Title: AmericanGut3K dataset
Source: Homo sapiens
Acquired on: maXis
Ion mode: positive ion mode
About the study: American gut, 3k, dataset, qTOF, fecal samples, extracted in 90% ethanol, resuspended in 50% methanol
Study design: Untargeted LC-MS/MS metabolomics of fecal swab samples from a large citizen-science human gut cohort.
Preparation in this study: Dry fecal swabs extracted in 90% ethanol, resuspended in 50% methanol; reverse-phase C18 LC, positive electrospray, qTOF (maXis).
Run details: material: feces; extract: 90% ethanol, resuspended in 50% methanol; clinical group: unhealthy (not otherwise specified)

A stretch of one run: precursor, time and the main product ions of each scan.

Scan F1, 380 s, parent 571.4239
large (20-100%): m/z 227.200
medium (5-20%): m/z 228.203; 553.396; 571.424
small (0-5%): m/z 89.060; 133.086; 177.111; 221.137; 229.206; 375.199; 554.398; 555.404

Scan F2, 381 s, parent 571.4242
large (20-100%): m/z 227.200
medium (5-20%): m/z 228.203; 553.395; 571.425
small (0-5%): m/z 89.060; 133.086; 177.111; 229.205; 375.199; 554.397

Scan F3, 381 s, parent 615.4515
large (20-100%): m/z 227.200
medium (5-20%): m/z 228.203; 597.421; 598.426; 615.450
small (0-5%): m/z 89.060; 133.086; 177.111; 229.205; 359.278; 419.223; 553.394

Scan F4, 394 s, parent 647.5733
large (20-100%): m/z 324.288; 325.291
medium (5-20%): m/z 133.086; 177.111; 346.271; 531.284; 644.411; 645.415
small (0-5%): m/z 81.070; 119.083; 151.144; 185.130; 247.206; 306.274; 324.239; 591.355; 643.865; 644.927

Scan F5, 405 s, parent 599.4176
large (20-100%): m/z 227.199
medium (5-20%): m/z 228.203; 255.231; 599.416
small (0-5%): m/z 89.060; 133.087; 177.112; 178.116; 229.208; 254.137; 256.232; 553.388; 554.405; 581.395; 596.906; 597.385; 597.887

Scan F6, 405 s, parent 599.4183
large (20-100%): m/z 227.200; 599.417
medium (5-20%): m/z 228.203
small (0-5%): m/z 87.045; 89.061; 133.085; 177.113; 205.106; 221.144; 253.215; 255.230; 256.234; 553.397; 581.389; 588.890; 596.889; 597.318; 597.358

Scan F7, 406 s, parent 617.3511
large (20-100%): m/z 245.935; 393.972; 540.005; 617.355
medium (5-20%): m/z 243.940; 246.920; 247.932; 267.939; 269.936; 287.948; 289.943; 329.961; 331.953; 349.960; 413.973; 455.984; 475.994; 477.982

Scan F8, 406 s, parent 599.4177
large (20-100%): m/z 227.201; 599.417
medium (5-20%): m/z 133.085; 228.202; 255.232
small (0-5%): m/z 89.059; 171.140; 177.111; 253.214; 256.234; 283.258; 377.228; 403.198; 553.391; 557.352; 596.421; 596.885; 597.393

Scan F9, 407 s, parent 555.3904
large (20-100%): m/z 227.200
medium (5-20%): m/z 228.203; 255.231; 555.390
small (0-5%): m/z 89.061; 109.101; 133.084; 177.112; 205.103; 227.158; 229.206; 256.235; 257.226; 509.367; 510.386; 537.369; 552.869; 553.334

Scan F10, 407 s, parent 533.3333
large (20-100%): m/z 227.200; 255.231; 531.354; 531.386; 533.330
medium (5-20%): m/z 89.060; 177.112; 256.232; 522.341; 530.299; 530.851
small (0-5%): m/z 131.073; 133.083; 199.130; 210.113; 257.235; 325.274; 355.255

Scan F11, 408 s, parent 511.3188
large (20-100%): m/z 227.200; 255.231; 511.317
medium (5-20%): m/z 133.084; 228.205; 256.235
small (0-5%): m/z 89.059; 117.092; 166.091; 177.111; 211.206; 232.128; 315.216; 500.331; 500.830; 508.839; 509.315; 509.348

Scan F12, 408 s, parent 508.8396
large (20-100%): m/z 227.200; 255.231
medium (5-20%): m/z 89.060; 133.084; 177.109; 211.205; 228.202; 256.233; 507.296
small (0-5%): m/z 117.091; 210.113; 254.139; 333.188; 465.340; 500.327; 500.828; 501.325; 508.840

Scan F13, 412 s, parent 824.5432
large (20-100%): m/z 824.544
small (0-5%): m/z 255.231; 256.234; 595.333; 820.589

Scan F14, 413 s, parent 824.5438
large (20-100%): m/z 824.544
small (0-5%): m/z 255.230; 256.234; 595.330; 820.588

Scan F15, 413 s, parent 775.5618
large (20-100%): m/z 255.231; 775.563
medium (5-20%): m/z 89.061; 133.085; 256.235; 757.531
small (0-5%): m/z 177.112; 257.237; 299.258; 551.303; 758.535

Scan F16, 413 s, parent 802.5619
large (20-100%): m/z 255.231
medium (5-20%): m/z 89.060; 133.085; 256.235; 802.561
small (0-5%): m/z 177.111; 221.138; 257.237; 265.160; 387.312

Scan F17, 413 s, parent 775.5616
large (20-100%): m/z 255.231; 775.562
medium (5-20%): m/z 89.060; 133.086; 256.234; 757.532
small (0-5%): m/z 177.111; 257.237; 299.258; 551.305; 758.535

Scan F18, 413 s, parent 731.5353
large (20-100%): m/z 255.231
medium (5-20%): m/z 133.086; 256.234; 713.506; 731.534
small (0-5%): m/z 89.060; 177.111; 257.236; 299.256; 507.277; 714.510

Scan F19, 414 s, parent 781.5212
large (20-100%): m/z 779.514
medium (5-20%): m/z 781.521

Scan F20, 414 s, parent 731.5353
large (20-100%): m/z 255.231; 731.534
medium (5-20%): m/z 133.086; 256.234; 713.505
small (0-5%): m/z 89.060; 177.111; 257.237; 387.310; 507.277; 714.508

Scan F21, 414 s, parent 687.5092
large (20-100%): m/z 255.231
medium (5-20%): m/z 133.086; 256.235; 669.479; 687.509
small (0-5%): m/z 89.060; 177.111; 257.236; 463.251; 670.482

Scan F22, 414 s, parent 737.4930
large (20-100%): m/z 735.487
medium (5-20%): m/z 737.494
small (0-5%): m/z 507.278

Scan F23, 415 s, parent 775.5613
large (20-100%): m/z 255.231
medium (5-20%): m/z 89.060; 133.086; 256.235; 775.562
small (0-5%): m/z 177.111; 257.237; 551.302; 713.509; 757.533; 758.530

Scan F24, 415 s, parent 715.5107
large (20-100%): m/z 255.231
medium (5-20%): m/z 89.060; 133.085; 256.234; 713.505
small (0-5%): m/z 177.111; 221.138; 257.237; 299.255; 387.310; 715.514

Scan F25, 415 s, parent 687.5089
large (20-100%): m/z 255.231; 687.510
medium (5-20%): m/z 133.085; 256.234; 669.479; 670.482
small (0-5%): m/z 89.060; 177.112; 257.237; 463.250; 671.485

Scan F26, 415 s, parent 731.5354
large (20-100%): m/z 255.231; 731.536
medium (5-20%): m/z 89.060; 133.085; 256.235; 713.506
small (0-5%): m/z 177.112; 257.238; 299.256; 507.279; 669.479; 714.507

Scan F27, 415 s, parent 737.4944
large (20-100%): m/z 735.487
medium (5-20%): m/z 737.493
small (0-5%): m/z 507.275

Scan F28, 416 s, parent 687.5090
large (20-100%): m/z 255.231; 687.509
medium (5-20%): m/z 133.086; 256.234; 669.479; 670.482
small (0-5%): m/z 89.060; 177.111; 257.237; 387.310; 463.251; 625.450; 671.485

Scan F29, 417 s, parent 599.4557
large (20-100%): m/z 255.231
medium (5-20%): m/z 256.235; 581.426; 582.429; 599.456
small (0-5%): m/z 89.060; 133.086; 177.111; 257.238; 375.196; 387.308; 583.431

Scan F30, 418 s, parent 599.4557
large (20-100%): m/z 255.231; 581.426
medium (5-20%): m/z 256.235; 582.429; 599.456
small (0-5%): m/z 89.060; 133.086; 177.111; 257.238; 375.198; 387.310; 583.432

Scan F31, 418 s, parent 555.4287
large (20-100%): m/z 255.231
medium (5-20%): m/z 256.234; 537.400; 538.404; 555.430
small (0-5%): m/z 89.060; 133.086; 177.112; 257.238

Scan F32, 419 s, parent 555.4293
large (20-100%): m/z 255.231
medium (5-20%): m/z 256.235; 537.400; 555.429
small (0-5%): m/z 89.060; 133.086; 177.111; 257.237; 331.172; 538.403

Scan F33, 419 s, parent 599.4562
large (20-100%): m/z 255.231
medium (5-20%): m/z 256.234; 581.426; 599.455
small (0-5%): m/z 89.061; 133.085; 177.110; 257.238; 375.198; 582.429

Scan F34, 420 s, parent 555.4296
large (20-100%): m/z 255.231
medium (5-20%): m/z 256.234; 537.400; 538.403; 555.430
small (0-5%): m/z 89.061; 133.086; 177.111; 257.237

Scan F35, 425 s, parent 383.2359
large (20-100%): m/z 383.239
medium (5-20%): m/z 79.063; 147.049; 149.124; 179.183; 183.112; 227.202; 228.148; 381.264
small (0-5%): m/z 80.946; 85.100; 100.074; 151.109; 161.131; 219.099; 293.242; 321.210; 321.233

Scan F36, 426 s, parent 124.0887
large (20-100%): m/z 124.086
small (0-5%): m/z 113.963

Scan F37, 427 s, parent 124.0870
large (20-100%): m/z 124.087
medium (5-20%): m/z 123.053; 123.091; 123.886; 124.040

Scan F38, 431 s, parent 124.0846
large (20-100%): m/z 124.086
medium (5-20%): m/z 84.044
small (0-5%): m/z 107.064

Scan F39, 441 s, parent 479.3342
large (20-100%): m/z 283.263; 479.334
medium (5-20%): m/z 89.061; 133.085; 177.115; 255.232; 265.159; 284.272
small (0-5%): m/z 102.067; 119.049; 195.104; 199.124; 205.085; 230.001; 269.258; 283.177; 395.226; 422.221

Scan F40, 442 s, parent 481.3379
large (20-100%): m/z 89.060; 133.087; 283.263
medium (5-20%): m/z 87.045; 177.112; 284.265; 479.330
small (0-5%): m/z 90.063; 102.072; 124.078; 134.089; 135.116; 175.100; 199.122; 200.172; 239.238; 265.158; 285.273

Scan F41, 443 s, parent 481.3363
large (20-100%): m/z 89.060; 133.085; 283.263
medium (5-20%): m/z 177.111; 284.265
small (0-5%): m/z 83.087; 87.045; 95.085; 124.080; 155.098; 175.098; 178.112; 199.126; 221.139; 239.237; 285.268; 309.191; 479.329

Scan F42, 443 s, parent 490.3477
large (20-100%): m/z 283.263
medium (5-20%): m/z 284.267; 488.298
small (0-5%): m/z 83.086; 85.103; 89.059; 109.100; 133.086; 144.077; 153.085; 177.113; 188.101; 221.136; 239.239; 255.230; 285.269; 377.211; 488.794

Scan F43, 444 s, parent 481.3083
large (20-100%): m/z 283.263; 481.308
medium (5-20%): m/z 89.060; 133.085; 177.112; 284.264
small (0-5%): m/z 87.045; 95.086; 109.101; 131.071; 155.099; 175.093; 199.126; 221.136; 239.234; 265.163; 285.265; 470.817

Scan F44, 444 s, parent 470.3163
large (20-100%): m/z 283.263; 284.266
medium (5-20%): m/z 89.060; 210.116; 239.235; 470.317
small (0-5%): m/z 81.070; 87.044; 97.101; 109.096; 133.085; 144.076; 149.131; 166.089; 188.101; 351.206; 351.720; 377.216

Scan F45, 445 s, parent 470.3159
large (20-100%): m/z 283.262; 284.264
medium (5-20%): m/z 89.060; 133.085; 470.319
small (0-5%): m/z 81.070; 83.086; 85.102; 95.086; 109.100; 144.077; 166.086; 177.111; 210.116; 221.221; 239.235; 285.264; 421.238

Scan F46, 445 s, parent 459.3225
large (20-100%): m/z 89.060; 133.086; 283.263
medium (5-20%): m/z 177.112; 284.266
small (0-5%): m/z 87.045; 90.062; 102.068; 111.116; 131.070; 134.089; 178.120; 221.136; 239.238; 240.246; 285.266; 309.192; 353.219

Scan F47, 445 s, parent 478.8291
large (20-100%): m/z 283.262; 284.265
medium (5-20%): m/z 89.060; 133.085; 177.112; 178.114; 221.144; 239.236; 255.233; 470.314
small (0-5%): m/z 123.114; 151.148; 155.098; 161.124; 171.136; 240.242; 377.208; 421.242

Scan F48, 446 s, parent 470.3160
large (20-100%): m/z 283.262; 284.266
medium (5-20%): m/z 83.084; 89.061; 133.083; 143.074; 188.103; 470.314
small (0-5%): m/z 123.118; 134.090; 137.133; 188.073; 239.236; 240.241; 333.181; 377.226; 422.355; 467.342

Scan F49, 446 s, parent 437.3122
large (20-100%): m/z 89.061; 133.086; 283.263
medium (5-20%): m/z 98.984; 177.110; 239.238; 284.269
small (0-5%): m/z 81.071; 83.089; 87.045; 112.009; 123.119; 124.080; 137.133; 221.133; 283.197; 285.262; 434.258

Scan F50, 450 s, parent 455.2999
large (20-100%): m/z 455.298
medium (5-20%): m/z 200.956; 283.264; 313.266
small (0-5%): m/z 98.986; 230.243; 261.183; 267.176; 333.271; 335.328; 336.290; 428.236; 452.518

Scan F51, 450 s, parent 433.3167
large (20-100%): m/z 255.232; 256.231
medium (5-20%): m/z 83.088; 109.105; 149.131; 153.059; 189.134; 256.205; 283.264; 373.708; 377.283; 431.279
small (0-5%): m/z 141.127; 143.105; 155.011; 255.180; 374.211; 409.283

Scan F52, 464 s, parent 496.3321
large (20-100%): m/z 494.570; 496.332
medium (5-20%): m/z 89.061; 117.090; 133.095; 134.087; 189.106; 197.172; 199.153; 255.229; 283.266; 379.336; 407.151; 468.359; 477.376; 478.264; 493.326; 494.344

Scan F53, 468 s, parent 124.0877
large (20-100%): m/z 124.087
medium (5-20%): m/z 83.061
small (0-5%): m/z 79.041; 84.045; 97.077; 107.059

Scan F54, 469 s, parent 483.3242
large (20-100%): m/z 481.351; 483.327
small (0-5%): m/z 85.029; 95.085; 107.085; 123.115; 135.111; 144.962; 163.114; 217.190; 240.230; 247.238; 324.248; 340.218; 366.335; 467.443; 481.277; 481.418

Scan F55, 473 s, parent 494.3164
large (20-100%): m/z 133.085; 171.137; 199.169; 297.280; 311.293; 494.314
medium (5-20%): m/z 89.063; 125.137; 127.116; 191.171; 221.135; 227.201; 255.227; 297.894; 298.282; 303.223; 312.313; 433.337

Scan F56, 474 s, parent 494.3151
large (20-100%): m/z 89.061; 133.086; 297.277; 311.293; 312.298
medium (5-20%): m/z 171.135; 177.112; 199.166; 298.282; 494.315
small (0-5%): m/z 83.086; 95.085; 131.066; 134.092; 175.095; 221.141; 265.161; 492.391

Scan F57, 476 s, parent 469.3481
large (20-100%): m/z 311.294; 469.351
medium (5-20%): m/z 89.060; 133.084; 312.297; 467.325; 467.536
small (0-5%): m/z 79.055; 109.100; 125.098; 192.180; 217.108; 219.119; 221.142; 221.216; 289.286; 347.311; 466.532

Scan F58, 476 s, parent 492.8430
large (20-100%): m/z 89.061; 133.086; 311.293; 312.295
medium (5-20%): m/z 177.112; 221.136
small (0-5%): m/z 87.045; 95.088; 102.068; 124.080; 131.071; 143.106; 155.097; 199.123; 227.199; 267.270; 297.279; 313.296

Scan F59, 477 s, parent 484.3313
large (20-100%): m/z 311.294; 312.297
medium (5-20%): m/z 133.085; 267.268
small (0-5%): m/z 85.101; 89.060; 95.086; 109.101; 113.131; 166.088; 177.110; 188.105; 210.117; 221.136; 313.295; 365.257; 377.220; 378.214

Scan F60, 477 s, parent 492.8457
large (20-100%): m/z 311.294
medium (5-20%): m/z 89.060; 133.086; 177.112; 312.297
small (0-5%): m/z 80.057; 87.045; 90.065; 102.068; 107.071; 123.112; 124.084; 155.092; 164.110; 221.136; 265.167; 267.267; 459.279
